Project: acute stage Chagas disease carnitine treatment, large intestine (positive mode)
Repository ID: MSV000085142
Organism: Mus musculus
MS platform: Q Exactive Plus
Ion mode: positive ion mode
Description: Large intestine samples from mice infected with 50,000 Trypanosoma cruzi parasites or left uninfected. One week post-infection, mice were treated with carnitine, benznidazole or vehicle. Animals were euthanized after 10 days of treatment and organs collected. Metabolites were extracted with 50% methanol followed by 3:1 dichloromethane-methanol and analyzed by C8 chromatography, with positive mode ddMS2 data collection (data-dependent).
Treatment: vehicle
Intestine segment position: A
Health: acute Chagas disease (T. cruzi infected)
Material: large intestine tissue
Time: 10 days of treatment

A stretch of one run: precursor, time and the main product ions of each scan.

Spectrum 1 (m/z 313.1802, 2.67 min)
mass               relative abundance
55.0550            70
57.0706            73
67.0548            109
69.0704            79
81.0704            147
91.0546            116
93.0703            74
95.0859            128
105.0701           72
107.0858           82
109.1015           60
119.0856           58
129.0700           115
131.0856           122
143.0856           62
145.0647           95
145.1011           57
157.1008           89
159.0804           632
160.0836           71
180.0052           132
185.0960           759
186.0994           106
197.0958           106
198.0159           60
211.1116           165
267.1740           106
313.1785           999

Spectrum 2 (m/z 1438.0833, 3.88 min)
mass               relative abundance
104.1072           20
124.9998           205
184.0731           999
185.0767           55
706.5350           113
707.5395           38
732.5510           108
733.5551           46
1438.0857          67

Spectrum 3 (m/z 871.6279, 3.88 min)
mass               relative abundance
71.0734            34
86.0968            297
98.9844            27
104.1072           20
124.9997           198
184.0731           999
185.0766           57
758.5662           57
759.5686           29

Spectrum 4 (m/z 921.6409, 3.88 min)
mass               relative abundance
71.0734            29
86.0967            306
124.9995           195
184.0732           999
185.0761           88
808.5781           29
809.5848           29
918.8228           22

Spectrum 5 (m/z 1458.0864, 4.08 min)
mass               relative abundance
124.9998           189
184.0732           999
185.0768           46
734.5679           186
735.5711           62

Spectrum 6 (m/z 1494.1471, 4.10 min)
mass               relative abundance
104.1073           23
124.9999           223
184.0732           999
185.0766           46
734.5685           111
735.5719           44
758.5674           27
760.5828           88
761.5863           30
1494.1451          71

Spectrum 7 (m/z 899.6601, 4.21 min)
mass               relative abundance
86.0968            302
98.9845            22
124.9998           178
184.0732           999
185.0770           46
786.5971           83
787.6002           23

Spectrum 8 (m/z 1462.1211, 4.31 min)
mass               relative abundance
124.9998           193
184.0732           999
185.0769           45
734.5683           27
758.5668           38
759.5677           22
760.5824           174
761.5856           61

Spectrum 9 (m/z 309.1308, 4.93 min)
mass               relative abundance
66.0845            11
67.0547            25
81.0704            25
95.0857            28
97.1012            15
149.1533           11
195.0180           12
309.1301           999

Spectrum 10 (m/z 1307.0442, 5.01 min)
mass               relative abundance
643.5165           35
644.5947           613
645.5977           215
646.6030           23
685.4335           999
686.4368           390
687.4401           51
726.4622           51

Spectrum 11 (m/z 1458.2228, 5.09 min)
mass               relative abundance
107.0860           20
109.1013           49
121.1013           30
124.9999           57
146.9816           447
184.0732           208
339.2888           42
625.5104           33
627.5300           60
734.5605           28
749.5075           108
750.5064           57
751.5216           224
752.5223           76
808.5806           335
809.5841           232
810.5958           999
811.5994           339
812.6104           30
836.6120           26

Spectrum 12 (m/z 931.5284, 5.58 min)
mass               relative abundance
67.0549            25
71.0735            22
81.0703            30
86.0968            100
95.0858            32
124.9375           117
142.9480           41
146.9817           115
167.9795           39
268.9790           65
283.0184           33
286.9897           999
287.9931           57
305.0006           30
465.2347           34
485.2038           43
796.5094           33
803.5512           24
862.6292           58
863.6288           26
931.5273           217

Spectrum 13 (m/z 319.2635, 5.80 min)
mass               relative abundance
55.0549            204
57.0705            273
64.9780            131
67.0548            550
69.0704            239
71.0861            145
79.0548            366
81.0704            639
83.0859            145
91.0546            351
93.0703            498
95.0859            564
105.0701           309
107.0858           303
109.1015           281
119.0855           317
121.1012           427
131.0856           176
133.1014           135
135.1167           180
145.1011           118
147.1169           200
161.1323           124
184.8891           275
269.2259           115
274.8556           124
287.2374           177
319.2615           999

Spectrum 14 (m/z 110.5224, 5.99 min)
mass               relative abundance
68.9940            24
72.9376            30
77.0016            38
77.9993            580
78.9994            90
79.9972            25
86.0068            49
87.0045            999
88.0046            504
89.0023            201
90.9481            22
96.0095            44
97.0100            87
98.0074            28

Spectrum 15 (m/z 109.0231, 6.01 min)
mass               relative abundance
72.9375            37
77.0016            40
77.9993            540
78.9995            32
86.0068            62
87.0045            999
88.0046            155
90.9478            22
96.0098            46
97.0096            25

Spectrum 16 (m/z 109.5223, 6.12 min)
mass               relative abundance
72.9375            36
77.0017            38
77.9993            538
86.0068            52
87.0045            999
88.0046            91
90.9481            24
96.0096            42

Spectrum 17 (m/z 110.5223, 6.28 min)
mass               relative abundance
68.9940            23
72.9376            31
77.0016            36
77.9993            557
78.9995            26
86.0068            51
87.0045            999
88.0046            124
89.0022            45
90.9482            27
96.0097            44
97.0100            25

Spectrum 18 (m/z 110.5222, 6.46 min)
mass               relative abundance
70.9423            37
72.9374            36
77.0016            32
77.9992            546
78.9994            40
86.0069            52
87.0044            999
88.0046            288
89.0023            119
90.9481            26
96.0096            35
97.0098            45
98.0076            27

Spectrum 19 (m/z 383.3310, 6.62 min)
mass               relative abundance
55.0548            139
57.0705            172
67.0547            187
69.0704            272
71.0860            161
79.0547            168
81.0703            516
83.0860            217
91.0545            121
93.0700            210
95.0859            451
97.0653            202
97.1015            126
105.0699           192
107.0859           234
109.0651           270
109.1013           329
121.1011           142
123.0804           101
133.1009           96
135.1168           174
145.1011           126
147.1167           175
157.1009           97
159.1163           120
161.1322           135
367.3360           199
383.3286           999
